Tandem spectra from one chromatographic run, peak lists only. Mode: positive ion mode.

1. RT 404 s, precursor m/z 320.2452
#Mass  Int.
89.025  263
133.094  40
145.088  1000
146.091  117
151.101  38
171.989  39
198.253  44
201.107  39
201.149  437
219.157  56
229.144  101
230.146  62
247.154  59
303.219  484
304.220  77
305.222  42
318.209  98
318.712  123

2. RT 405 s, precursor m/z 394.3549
#Mass  Int.
85.103  56
89.061  80
107.073  41
113.133  51
133.088  201
134.091  34
147.121  38
151.099  36
177.114  82
195.125  328
296.186  40
310.176  31
377.327  1000
378.330  224
379.335  46
394.357  34

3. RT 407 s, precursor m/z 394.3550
#Mass  Int.
85.103  41
87.049  42
89.061  162
107.069  43
125.140  42
133.089  130
146.094  41
151.099  93
177.117  171
184.217  58
195.125  322
195.153  44
296.186  41
333.298  70
377.328  1000
378.331  331
379.334  94
392.326  58

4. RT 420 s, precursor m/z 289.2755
#Mass  Int.
85.103  487
89.063  427
99.114  199
107.072  1000
108.077  169
113.132  195
127.150  202
136.121  172
141.165  209
171.049  238
171.114  179
177.091  166
192.187  166
209.161  185
266.171  192
266.200  285
275.204  252
285.180  238

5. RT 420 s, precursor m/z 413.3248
#Mass  Int.
91.056  23
119.088  24
127.146  23
135.124  24
141.094  28
141.115  23
159.118  25
161.134  28
163.079  25
165.173  24
230.158  25
271.952  26
353.392  23
355.289  25
395.372  42
411.309  35
411.348  35
413.324  1000

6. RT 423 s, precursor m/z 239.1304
#Mass  Int.
105.037  378
106.040  74
117.094  107
123.049  62
123.082  75
139.114  60
146.022  78
149.057  58
149.137  80
157.119  75
161.081  62
163.078  1000
163.209  65
165.086  58
202.010  65
215.131  76
223.207  193
239.131  100

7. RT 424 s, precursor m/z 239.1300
#Mass  Int.
85.102  89
105.036  588
109.106  90
117.093  131
123.049  176
125.128  89
145.022  82
151.115  93
153.129  83
156.817  101
163.078  1000
164.078  87
183.142  83
192.174  84
196.126  98
204.033  90
218.788  83
223.206  124

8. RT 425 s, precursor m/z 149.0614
#Mass  Int.
92.867  55
105.036  456
106.040  106
110.015  27
138.175  50
149.062  1000

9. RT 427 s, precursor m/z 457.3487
#Mass  Int.
97.067  41
109.103  42
126.913  29
149.133  35
199.122  32
211.152  34
219.182  30
276.280  41
305.210  30
398.129  32
421.317  36
439.323  46
439.357  102
440.329  69
441.313  30
442.348  32
455.346  66
457.351  1000

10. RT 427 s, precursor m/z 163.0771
#Mass  Int.
81.869  162
85.030  191
105.035  1000
115.964  168
120.083  118
163.076  589

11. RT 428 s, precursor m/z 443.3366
#Mass  Int.
151.098  22
179.069  29
181.151  20
215.142  20
232.132  25
233.081  36
234.081  20
259.034  18
301.210  18
311.296  49
312.297  25
355.206  24
389.167  19
425.333  25
427.361  29
428.364  18
441.319  19
443.335  1000

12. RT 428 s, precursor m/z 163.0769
#Mass  Int.
105.034  706
106.037  110
110.997  39
140.135  29
163.076  1000

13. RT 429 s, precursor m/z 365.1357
#Mass  Int.
91.052  65
103.042  55
113.093  55
113.129  60
145.089  59
151.098  75
152.101  54
164.073  54
183.149  58
268.224  61
293.234  56
325.204  56
329.181  54
344.702  71
347.315  69
363.178  54
363.253  110
365.137  1000

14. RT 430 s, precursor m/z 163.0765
#Mass  Int.
105.035  555
106.042  148
145.039  133
163.078  1000

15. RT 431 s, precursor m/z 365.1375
#Mass  Int.
86.098  83
89.058  64
133.092  111
151.097  183
152.100  69
163.153  69
197.235  81
199.169  65
243.101  79
246.079  69
276.210  66
342.204  64
342.811  73
347.315  332
348.280  69
348.314  250
363.256  156
365.138  1000

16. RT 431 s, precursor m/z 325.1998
#Mass  Int.
85.103  57
93.074  52
125.097  54
141.127  48
165.132  60
181.100  47
202.075  57
245.228  48
247.227  47
265.163  48
267.870  57
277.924  57
280.292  56
305.172  51
307.260  79
309.297  83
322.100  51
325.200  1000

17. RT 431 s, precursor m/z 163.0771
#Mass  Int.
75.042  104
105.035  384
117.962  114
121.105  87
130.077  81
132.008  98
135.045  120
163.077  1000

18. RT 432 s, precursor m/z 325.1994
#Mass  Int.
95.084  68
97.103  55
107.087  65
111.115  58
115.078  55
135.126  71
151.108  65
197.157  76
206.970  54
228.168  56
233.013  60
233.083  59
237.155  54
279.268  57
304.124  52
310.287  65
323.167  64
325.201  1000

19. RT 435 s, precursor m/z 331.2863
#Mass  Int.
75.045  49
83.088  35
95.088  150
97.102  74
105.036  130
109.105  56
113.132  47
123.119  37
139.149  46
149.062  1000
149.090  39
150.067  132
239.239  388
240.241  92
313.276  715
313.324  39
314.280  120
315.120  52

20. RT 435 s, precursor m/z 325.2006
#Mass  Int.
79.053  51
95.085  62
98.985  59
99.081  55
111.117  50
121.102  59
127.077  59
141.092  110
153.126  50
179.145  147
182.129  51
183.102  52
222.085  59
273.242  71
277.219  129
308.254  59
323.258  56
325.201  1000

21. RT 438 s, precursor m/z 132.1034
#Mass  Int.
86.098  1000
113.962  146
132.103  924

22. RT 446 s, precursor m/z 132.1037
#Mass  Int.
86.098  537
88.005  184
97.013  123
111.020  206
112.022  145
113.019  154
126.971  26
132.103  1000

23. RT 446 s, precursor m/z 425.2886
#Mass  Int.
87.047  35
97.100  30
107.087  32
152.993  32
159.086  41
159.106  33
162.986  45
172.125  30
180.991  50
191.175  30
221.061  32
237.053  37
265.250  38
285.185  32
291.176  32
367.267  34
422.736  33
425.287  1000

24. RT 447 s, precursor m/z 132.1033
#Mass  Int.
85.931  146
86.097  861
105.072  175
113.970  165
115.967  217
127.855  168
132.104  1000

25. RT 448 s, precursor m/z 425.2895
#Mass  Int.
88.042  63
99.096  70
132.958  70
143.075  57
149.130  59
157.105  74
182.997  63
237.070  57
241.200  58
255.205  64
271.166  56
293.113  58
325.248  61
347.258  65
367.282  59
385.363  60
406.347  64
425.288  1000

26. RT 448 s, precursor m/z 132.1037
#Mass  Int.
75.089  78
86.098  824
115.969  120
132.104  1000

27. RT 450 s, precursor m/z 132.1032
#Mass  Int.
86.099  931
112.886  77
113.964  127
132.102  1000

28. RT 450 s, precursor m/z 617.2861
#Mass  Int.
89.058  93
105.077  100
159.136  104
161.133  94
173.130  104
203.165  93
211.093  110
317.174  114
318.185  90
321.220  90
337.101  150
438.797  96
471.295  120
561.239  134
597.476  224
614.431  94
615.430  203
617.294  1000

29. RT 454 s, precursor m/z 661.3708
#Mass  Int.
133.093  31
143.111  31
317.178  44
337.107  1000
337.179  32
338.109  191
339.122  45
347.258  245
348.258  38
658.508  48
659.452  39

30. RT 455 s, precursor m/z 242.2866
#Mass  Int.
99.080  97
105.034  83
122.111  99
141.092  109
163.110  84
165.122  101
189.001  79
196.137  108
203.091  101
206.170  70
207.136  101
214.921  45
225.149  18
242.286  1000

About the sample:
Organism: Homo sapiens
MS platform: maXis
Preparation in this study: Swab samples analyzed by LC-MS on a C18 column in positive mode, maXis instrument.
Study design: Surface skin metabolomics of surfers sampled at different body sites, plus a surfboard sample. Volunteers were each swabbed at nine body sites. The design allows comparison of body sites.
Sample: material: skin swab, chest; method: C18 column, positive mode, maXis
Title: Surferbiome London
